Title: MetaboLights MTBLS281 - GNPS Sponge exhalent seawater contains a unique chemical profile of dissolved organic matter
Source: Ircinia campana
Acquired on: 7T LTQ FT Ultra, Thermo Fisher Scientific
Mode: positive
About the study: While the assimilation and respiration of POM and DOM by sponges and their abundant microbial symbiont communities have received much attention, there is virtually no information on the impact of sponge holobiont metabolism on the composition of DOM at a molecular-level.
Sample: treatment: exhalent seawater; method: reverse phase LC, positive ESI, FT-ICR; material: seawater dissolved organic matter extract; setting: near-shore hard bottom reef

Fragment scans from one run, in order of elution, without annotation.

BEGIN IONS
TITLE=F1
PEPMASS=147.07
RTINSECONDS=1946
84.864 7
92.994 4
95.077 5
100.897 7
103.912 10
104.909 41
106.061 100
119.044 95
120.043 66
129.047 25
129.955 8
132.075 9
END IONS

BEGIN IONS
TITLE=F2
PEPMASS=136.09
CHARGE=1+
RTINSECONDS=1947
53.907 8
68.022 17
79.953 17
81.870 4
82.992 15
94.103 10
106.962 16
107.895 48
108.996 100
117.892 13
119.013 27
121.163 44
END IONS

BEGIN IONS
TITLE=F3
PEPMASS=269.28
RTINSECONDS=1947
83.027 14
97.072 51
110.995 24
125.029 8
137.954 7
139.040 6
157.169 8
175.122 15
177.098 9
183.160 9
188.036 8
189.119 8
191.242 10
199.148 20
203.049 6
209.095 12
212.117 20
213.123 100
223.160 11
225.121 31
226.041 9
226.960 40
228.167 18
241.167 19
241.924 30
251.002 58
252.050 34
253.129 15
END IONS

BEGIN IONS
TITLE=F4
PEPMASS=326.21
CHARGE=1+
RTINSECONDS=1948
137.092 3
150.073 6
214.027 9
216.245 4
269.329 23
270.127 100
282.241 5
283.274 9
298.339 6
299.123 7
308.213 33
308.917 5
END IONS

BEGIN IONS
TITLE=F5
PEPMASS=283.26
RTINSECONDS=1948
83.074 15
123.054 11
138.102 8
162.064 10
162.930 8
185.060 11
189.197 6
197.124 8
212.265 9
213.198 30
216.029 9
223.159 29
224.059 11
225.167 8
226.161 11
237.166 28
238.929 21
240.136 19
241.000 100
242.161 66
243.237 41
247.297 8
255.246 25
256.143 21
262.893 8
265.092 54
266.991 20
268.255 11
END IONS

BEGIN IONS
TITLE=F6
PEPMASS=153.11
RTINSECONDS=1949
57.062 5
72.087 4
92.871 4
97.906 4
107.117 8
109.012 10
109.896 33
111.059 50
111.958 100
123.949 7
124.977 43
126.033 25
135.043 54
135.976 32
137.037 3
END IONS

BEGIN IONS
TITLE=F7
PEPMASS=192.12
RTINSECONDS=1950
60.031 8
94.005 7
106.967 7
108.998 5
110.033 85
117.996 5
119.049 6
122.012 11
122.974 4
123.973 10
132.172 4
133.049 10
135.096 5
136.103 17
138.032 5
146.168 4
147.072 3
148.015 4
149.151 13
150.058 24
151.045 88
163.163 4
164.062 25
165.045 19
174.156 11
175.179 24
176.976 10
192.122 100
END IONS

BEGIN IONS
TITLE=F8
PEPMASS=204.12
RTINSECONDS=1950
83.034 3
95.119 19
109.030 5
110.074 8
121.035 7
126.078 8
130.167 13
133.154 12
136.071 22
138.095 12
148.177 12
158.128 12
159.038 4
159.812 11
161.178 36
162.010 75
163.193 100
164.074 11
168.077 20
173.132 5
174.042 18
176.126 61
186.010 68
187.166 58
189.132 15
END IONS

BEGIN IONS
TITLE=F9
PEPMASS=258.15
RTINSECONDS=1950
79.031 7
97.060 29
97.874 8
108.992 8
110.965 7
117.037 8
131.035 8
149.017 10
161.024 16
162.956 21
174.152 19
188.201 29
200.030 12
201.119 14
201.760 10
206.008 21
213.179 39
213.948 39
215.194 35
216.012 28
217.132 79
218.110 35
228.256 8
230.179 25
230.933 86
240.123 28
241.004 100
243.214 25
END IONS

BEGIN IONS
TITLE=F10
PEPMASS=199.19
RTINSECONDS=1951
72.048 17
82.949 13
85.999 21
95.035 17
97.100 15
98.059 29
99.978 9
107.034 33
108.079 7
110.915 15
114.130 17
115.060 9
120.990 18
121.979 43
123.894 8
125.142 46
125.952 27
127.839 17
128.920 14
133.033 10
143.109 13
152.881 30
157.072 63
158.071 32
171.056 100
172.116 11
181.026 45
184.046 43
END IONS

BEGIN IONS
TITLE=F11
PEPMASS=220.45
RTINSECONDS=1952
73.044 11
99.033 14
104.867 9
107.963 10
110.889 8
121.895 18
126.064 15
137.050 17
150.173 27
157.159 19
160.990 28
164.128 9
165.126 66
166.012 14
174.046 43
175.172 40
176.140 13
177.135 85
178.033 31
179.224 75
185.152 18
192.149 53
193.157 46
202.246 8
203.121 100
204.135 54
205.252 43
205.787 10
END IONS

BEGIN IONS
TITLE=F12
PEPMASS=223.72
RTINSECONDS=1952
80.988 18
130.952 16
135.953 14
137.015 17
138.061 14
139.168 22
139.946 18
146.090 13
148.081 21
149.113 31
150.860 26
157.108 50
163.147 33
168.113 12
176.884 59
178.162 67
179.942 27
182.090 20
182.949 22
194.033 35
195.023 95
196.155 68
197.122 22
205.189 100
206.140 44
206.948 66
208.061 18
209.261 50
END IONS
